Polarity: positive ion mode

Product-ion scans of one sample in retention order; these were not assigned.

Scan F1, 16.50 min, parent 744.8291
strong (>30%): 226.951 200.950
medium (5-30%): 225.064 362.924 430.910 472.903 216.920 540.884 267.925 294.947 225.053 447.012 498.910 608.886 498.888 428.864 425.028 226.972 355.007 379.029 368.884 311.039

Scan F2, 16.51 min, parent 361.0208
strong (>30%): 225.057 226.953
medium (5-30%): 225.036 301.218 224.924 271.881 303.049 222.887 225.153 271.869 250.188 262.915 217.021 302.979 237.912 245.914 294.933 200.953 278.926 335.940 343.269 218.034

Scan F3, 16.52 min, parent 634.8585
strong (>30%): 226.952 362.925 430.913
medium (5-30%): 225.059 361.022 498.902 227.954 226.978 265.046 247.038 294.940 242.926 455.894 566.884 293.047 564.990 294.928 431.924 489.811 362.997 269.077 363.928

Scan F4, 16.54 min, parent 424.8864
strong (>30%): 245.116
medium (5-30%): 203.071 246.120 239.146 288.922 220.932 245.141 245.164 226.952 218.921
weak (<5%): 247.119

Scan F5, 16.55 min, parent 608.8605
strong (>30%): 226.953 336.925 200.954 225.051 361.029
medium (5-30%): 404.910 216.929 472.905 225.067 336.976 257.250 265.048 242.920 362.926 323.001 272.971 267.099 563.992 232.905 285.093 226.057 270.980

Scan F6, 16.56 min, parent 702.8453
strong (>30%): 226.952 430.917 362.925
medium (5-30%): 225.053 566.886 498.898 498.913 226.972 361.028 431.915 634.879 497.006 267.101 293.038
weak (<5%): 242.930 294.935 432.910

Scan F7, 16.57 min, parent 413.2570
strong (>30%): 226.948 345.073 411.363 285.018 210.982 225.091 198.951
medium (5-30%): 413.260 219.162 301.143 387.987 220.937 225.057 277.909 347.066 221.115 228.964 307.996 210.897 196.060 218.919 240.917

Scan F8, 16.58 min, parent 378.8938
strong (>30%): 337.969 208.883 226.890 195.126 338.982 296.941 252.873 254.895 251.043 322.950 377.284 236.879 242.922 333.052 319.949
medium (5-30%): 206.888 241.921 276.866 252.946 295.944 195.139 213.886

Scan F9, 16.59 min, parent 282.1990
strong (>30%): 250.178 280.097 279.095
medium (5-30%): 219.054 251.183 219.212 216.930 208.028 202.046 250.149 251.138 280.208 203.072 265.987 203.086 248.137 253.753 212.095 223.029 225.206 205.093 250.200

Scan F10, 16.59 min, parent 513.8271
strong (>30%): 226.948 489.807 225.052
medium (5-30%): 242.925 426.801 308.899 245.126 294.933 226.977 310.900 312.899 507.807 227.965 327.203 336.804 443.763 362.926 198.955 318.888 458.259 487.823 226.054

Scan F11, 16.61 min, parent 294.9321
strong (>30%): 226.953 225.050 203.068
medium (5-30%): 226.052 225.091 217.037 202.101 265.069 204.075 262.216 261.227 227.895 246.123 293.285 245.108 279.209 293.109 236.876
weak (<5%): 227.184 238.089 255.306

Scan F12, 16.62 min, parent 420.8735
strong (>30%): 225.051 216.926 226.948 225.069 241.157 218.916 341.255 241.152 272.990 226.994 419.256
medium (5-30%): 198.953 284.927 265.191 322.963 223.139 219.874 263.270 303.918 383.338 257.837 318.926

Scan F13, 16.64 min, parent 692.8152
strong (>30%): 226.952 225.055 216.924 420.889
medium (5-30%): 200.945 293.042 361.027 272.970 362.922 430.911 488.869 200.956 243.943 353.029 220.933 242.923 346.988 624.837 218.922 225.067 226.981 558.842

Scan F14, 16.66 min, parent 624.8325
strong (>30%): 226.950 420.885 430.911 225.053 216.920
medium (5-30%): 352.899 265.043 362.924 288.916 216.940 472.901 488.871 226.055 431.935 361.033 288.933 361.016 579.873 600.077 327.024 486.909 284.999

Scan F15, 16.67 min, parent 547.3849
strong (>30%): 305.139 226.949
medium (5-30%): 323.154 323.149 365.141 225.056 306.142 522.060 489.808 216.923 288.928 467.840 288.915 298.348 453.788 211.025 314.829
weak (<5%): 488.874 430.920 381.799 325.009 355.002

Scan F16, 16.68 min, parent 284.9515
strong (>30%): 245.112 206.041 250.159 216.936 227.094 197.030 223.145 199.078 282.226 250.065 249.211 269.215 211.144 199.050 219.060 280.058 239.283
medium (5-30%): 269.275 205.914 207.091

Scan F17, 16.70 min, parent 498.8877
strong (>30%): 226.951 225.052
medium (5-30%): 362.926 226.974 283.178 294.939
weak (<5%): 225.078 361.028

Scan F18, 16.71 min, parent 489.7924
strong (>30%): 226.950 216.920
medium (5-30%): 218.920 225.048 471.799 288.933 225.061 446.805 220.932 288.915 272.941 362.928 352.895 198.955 200.949 293.032 395.914 430.905 226.893 330.821 396.014 420.873

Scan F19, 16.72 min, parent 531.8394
strong (>30%): 226.953 225.052 489.800
medium (5-30%): 329.209 361.030 265.047 471.802 216.925 471.777 293.037 336.802 426.790 225.038 381.802 318.805 490.802 247.030 324.950 430.912 225.073 363.808 269.951

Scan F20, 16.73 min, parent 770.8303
strong (>30%): 226.950
medium (5-30%): 498.898 362.929 430.911 226.973 225.053 361.026 226.989 566.882 566.892 634.866 634.886 226.993
weak (<5%): 227.953 216.930

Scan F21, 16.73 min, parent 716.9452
strong (>30%): 226.951
medium (5-30%): 200.954 423.400 225.054 242.924 362.926 361.025 294.936 430.923 226.052 497.004 300.894 444.968 226.976 216.922 306.892 404.904 197.026 330.908 330.918 247.029 468.877

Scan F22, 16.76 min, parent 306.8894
strong (>30%): 245.114 203.075 220.987
medium (5-30%): 241.072 259.237 289.274 211.024 305.310 200.140 200.877 205.980 214.245 223.127 238.902 239.068 291.113 196.105 224.900 225.144 289.209 245.719 247.127

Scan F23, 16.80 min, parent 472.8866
strong (>30%): 200.952 226.951 294.918
medium (5-30%): 336.923 225.056 381.798 208.887 414.266 216.925 361.023 403.907 345.081 210.976 382.961 236.871 330.670 329.004 413.030 316.936 455.110 226.978 407.261

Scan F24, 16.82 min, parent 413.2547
strong (>30%): 226.952 225.049 387.985 387.978
medium (5-30%): 387.991 216.919 345.096 369.985 345.124 345.054 395.379 345.076 301.135 285.018 269.016 277.914 327.072 355.345 376.791 222.960 386.058 227.008

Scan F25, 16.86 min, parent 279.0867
strong (>30%): 201.045 219.054
medium (5-30%): 209.082 219.084 203.074 202.055 205.082 235.174 219.211 199.997 209.940 195.995 261.232 225.075
weak (<5%): 210.944 251.209

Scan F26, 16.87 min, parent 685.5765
strong (>30%): 226.950 225.053
medium (5-30%): 200.954 362.923 430.915 361.029 216.928 242.934 496.996 430.905 247.034 265.045 293.038 383.380 550.912 430.962 359.027 656.135 460.870 498.898 371.157 531.650

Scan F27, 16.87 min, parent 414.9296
strong (>30%): 226.952 225.053 413.251 413.271
medium (5-30%): 285.026 413.287 210.979 345.075 200.952 269.004 288.922 228.996 301.153 275.134 262.183 290.982 301.138 401.277 209.038 241.148 222.956 260.931

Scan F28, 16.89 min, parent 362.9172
strong (>30%): 226.949 225.053
medium (5-30%): 226.990 226.052 295.946 232.907 210.931 218.906 322.919 263.901 295.922 203.053 194.976 213.938 224.939 225.151 235.244 253.066 298.940 304.217 323.103 345.277

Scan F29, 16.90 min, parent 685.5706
strong (>30%): 226.951
medium (5-30%): 225.052 361.032 430.919 226.980 384.377 300.894 683.565 362.924 385.367 656.139 220.934 504.948 367.060 523.072 245.138 498.898 383.367 200.955 234.907 294.942 498.914

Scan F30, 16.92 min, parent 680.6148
strong (>30%): 383.366 384.371
medium (5-30%): 226.952 383.409 301.289 225.050 215.180 439.204 663.468 215.175
weak (<5%): 263.243 201.161 663.610 381.352

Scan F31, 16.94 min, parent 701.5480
strong (>30%): 226.952 430.912 701.558
medium (5-30%): 362.922 498.898 566.894 225.054 361.024 362.938 430.959 293.034 294.941 344.994 288.923
weak (<5%): 227.058 444.982 200.947 227.967 466.820

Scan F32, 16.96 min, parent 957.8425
strong (>30%): 659.596 599.503 660.601 226.951 600.506
medium (5-30%): 263.239 430.914 294.938 362.924 661.600 659.646 681.569 599.466 245.224 939.844 216.921 323.331 601.514 659.679
weak (<5%): 420.891 397.361 352.894

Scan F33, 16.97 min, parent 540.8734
strong (>30%): 336.926 200.952 226.953 225.055 404.912 200.968 327.206
medium (5-30%): 336.903 306.993 226.054 262.957 268.959 336.956 325.008 267.100 284.912 471.185 332.857 270.995 430.344 227.948 483.817

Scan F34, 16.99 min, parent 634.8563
strong (>30%): 226.952 362.926 430.913
medium (5-30%): 225.052 361.028 498.892 498.910 497.006 227.955 293.038 265.049 226.979 362.035 362.957 431.920 429.021
weak (<5%): 227.065 268.907 226.057 198.956 566.873 363.938

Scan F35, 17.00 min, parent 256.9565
strong (>30%): 240.100 221.094 217.023 239.077 195.083 240.245 255.073 215.158 238.247 213.173 237.930 243.724
medium (5-30%): 206.107 227.862 244.823

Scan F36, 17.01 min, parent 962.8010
strong (>30%): 226.951
medium (5-30%): 362.925 225.049 361.022 430.910 294.922 600.502 294.936 200.949 681.580 524.912 621.486 387.990 294.947 682.600
weak (<5%): 363.932 284.957 497.000 681.706 422.880 659.562 570.158

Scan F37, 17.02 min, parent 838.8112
strong (>30%): 226.950
medium (5-30%): 362.924 702.870 226.972 566.883 702.853 634.883 294.940 430.916 216.927 566.907 770.852 361.025 246.950 498.928
weak (<5%): 225.073 267.093 838.812 228.955

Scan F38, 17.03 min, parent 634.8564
strong (>30%): 226.950 430.912 362.929 225.054
medium (5-30%): 361.027 294.939 498.909 293.039 432.914 430.943 497.015 362.034 352.893
weak (<5%): 227.044 226.893 337.809 315.026 336.804 198.960 430.845

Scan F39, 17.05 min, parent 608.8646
strong (>30%): 336.929 200.952 226.951 225.053 404.912
medium (5-30%): 472.901 362.920 430.916 226.985 361.049 311.044 408.913 226.968 378.906 265.044 361.028 218.920 340.937 405.058 448.869 462.980 216.926

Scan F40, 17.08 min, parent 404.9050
strong (>30%): 200.952 225.051 311.037 379.026 195.122 226.054
medium (5-30%): 339.053 216.918 225.034 302.857 342.932 305.939 197.189 245.978 379.043 224.898 220.937 290.158 213.077 266.177 233.157 243.201

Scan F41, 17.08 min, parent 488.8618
strong (>30%): 216.922 226.951 225.053 226.962
medium (5-30%): 225.069 293.047 218.918 441.065 200.951 352.893 428.803 426.797 352.914 304.949 294.939 227.001 309.063 351.859 361.835 272.945 350.987 425.041

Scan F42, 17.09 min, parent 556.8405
strong (>30%): 226.952 225.054 352.898 371.228
medium (5-30%): 216.923 361.027 420.883 420.902 226.049 285.001 422.869 218.915 293.028 285.013 282.892 224.874 435.815 362.926 398.831 249.074 265.046 422.904

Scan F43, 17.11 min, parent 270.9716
strong (>30%): 225.051
medium (5-30%): 219.232 237.239 227.043 254.202 204.055 236.092 221.047 249.915 269.174 269.212 205.071 254.085 255.169 243.877 209.124 241.060 229.267

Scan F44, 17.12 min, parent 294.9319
strong (>30%): 225.053 226.953
medium (5-30%): 203.071 226.972 225.075 226.051 226.078 226.984 227.959 201.162 221.115 276.281 260.241 204.116 207.113 247.147 245.005 293.245 256.925 264.105 265.278
weak (<5%): 202.090

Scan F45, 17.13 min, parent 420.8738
strong (>30%): 226.949 225.052 216.923
medium (5-30%): 355.006 319.996 218.919 195.122 303.854 333.110 363.865 240.105 217.055 245.129 355.207 419.351 226.974 284.888 344.987 354.102 389.317 199.173 210.133

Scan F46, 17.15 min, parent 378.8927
strong (>30%): 337.972 226.894 208.886 195.125 252.875 295.933 218.876
medium (5-30%): 225.057 321.939 312.899 324.858 199.122 273.957 322.891 243.942 336.977 209.871 216.942 377.316 198.041 215.021 226.948

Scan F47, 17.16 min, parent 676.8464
strong (>30%): 226.953 200.951 383.373 472.902 404.915 379.027
medium (5-30%): 336.929 225.051 294.936 227.949 495.266 361.023 216.928 664.443 198.954 288.914 361.043 540.894 337.933 243.941 294.912 402.907

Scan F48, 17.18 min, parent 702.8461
strong (>30%): 226.951 430.914 362.927
medium (5-30%): 498.905 225.053 566.895 294.938 361.017 497.008 227.956 431.922 242.929 634.875 430.957 361.032 362.956 442.865
weak (<5%): 247.033 431.910 224.989 226.989 227.054

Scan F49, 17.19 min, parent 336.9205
strong (>30%): 225.054
medium (5-30%): 217.870 303.291 212.206 217.043 198.957 245.115 217.086 267.214 274.145 222.857 227.962 246.120 278.910 235.251 253.885 240.229 305.243 208.879 225.077 233.950 212.170

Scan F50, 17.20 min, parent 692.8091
strong (>30%): 226.950
medium (5-30%): 420.885 225.054 226.963 216.924 200.953 361.034 430.925 424.894 431.910 362.929 242.927 265.051 218.918 556.872 488.875 581.985 422.873 227.958 392.919 489.782 625.955

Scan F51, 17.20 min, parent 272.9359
strong (>30%): 225.052
medium (5-30%): 221.101 256.143 196.907 217.084 256.222 256.276 201.070 204.077 255.208 219.227 226.059 211.055 222.083 226.070 255.277 219.214 253.251 258.821 225.222 224.187

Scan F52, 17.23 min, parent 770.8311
strong (>30%): 226.952
medium (5-30%): 498.906 362.928 430.919 361.026 566.888 225.054 242.927 294.938 226.984 634.875
weak (<5%): 265.050 243.937 564.987 496.987 361.047

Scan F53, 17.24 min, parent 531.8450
strong (>30%): 226.951 361.021 225.053 336.796
medium (5-30%): 489.807 216.922 471.784 381.792 226.968 362.926 318.795 430.916 280.905 398.836 485.842 225.065 242.923 421.835 496.983 216.937 465.213 354.806

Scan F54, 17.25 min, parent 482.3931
strong (>30%): 283.176 226.952 225.051
medium (5-30%): 365.978 284.178 247.031 345.081 424.891 435.044 200.987 303.230 205.997 327.188 201.133 303.795 224.910 267.107 316.857 379.798 389.000 242.982 387.238

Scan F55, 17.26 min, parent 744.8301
strong (>30%): 226.950 200.953
medium (5-30%): 225.050 216.921 430.908 336.931 362.927 379.029 267.927 200.969 472.933 405.063 472.914 608.876 198.956 305.924 472.895 677.054 408.915 540.885 226.977 293.062

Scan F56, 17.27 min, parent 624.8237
strong (>30%): 226.953 225.051 352.900
medium (5-30%): 420.881 216.922 352.884 362.934 450.015 200.948 333.024 265.044 498.820 232.912 362.915 226.050 284.952 488.854 225.064 362.989 241.023 363.134 451.798

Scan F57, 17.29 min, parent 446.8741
strong (>30%): 242.928 208.954 322.964 312.980 226.953
medium (5-30%): 354.082 385.142 431.383 199.984 223.022 243.937 356.919 360.866 200.994 381.073 428.800 382.853 396.981 444.181 270.009 262.878 304.855

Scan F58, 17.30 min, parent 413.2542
strong (>30%): 226.951 345.051
medium (5-30%): 225.059 387.986 220.947 285.017 285.157 219.213 379.186 346.076 351.264 306.993 345.074 287.021 385.118 401.713 224.900 303.222 396.423 226.976 274.987 299.019

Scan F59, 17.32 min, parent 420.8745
strong (>30%): 226.952 216.922 218.920
medium (5-30%): 225.055 350.995 225.040 419.326 239.141 217.082 251.192 305.808 267.177 390.898 236.095 319.998 340.931 366.978 239.153 240.936 339.000 371.930 351.308

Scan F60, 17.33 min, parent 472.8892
strong (>30%): 200.954 226.952
medium (5-30%): 200.982 200.971 336.928 294.931 408.018 208.881 225.056 295.941 218.043 334.915 454.823 315.221 220.878 306.828 372.249 250.065 197.025 199.867 218.933 226.939

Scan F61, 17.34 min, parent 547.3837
strong (>30%): 305.139 226.952
medium (5-30%): 323.147 225.047 225.057 226.971 336.807 324.154 211.027 305.160 216.923 318.785 306.139 362.928 345.061 307.002 372.944 419.351 489.808 305.174 307.046 435.048

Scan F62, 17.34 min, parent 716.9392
strong (>30%): 226.951
medium (5-30%): 225.054 362.927 514.891 346.948 430.914 486.969 242.932 200.954 498.897 366.981 197.022 446.890 566.883 198.956 360.939 243.946 418.978 308.888 361.021 648.958 362.030

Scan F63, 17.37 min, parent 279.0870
strong (>30%): 201.047 219.054
medium (5-30%): 201.071 202.050 210.982 220.064 247.050 203.003 203.072 220.101 203.149 197.133 201.096 277.210 202.014 238.904 205.014 236.043 200.047 223.038 250.181 199.026
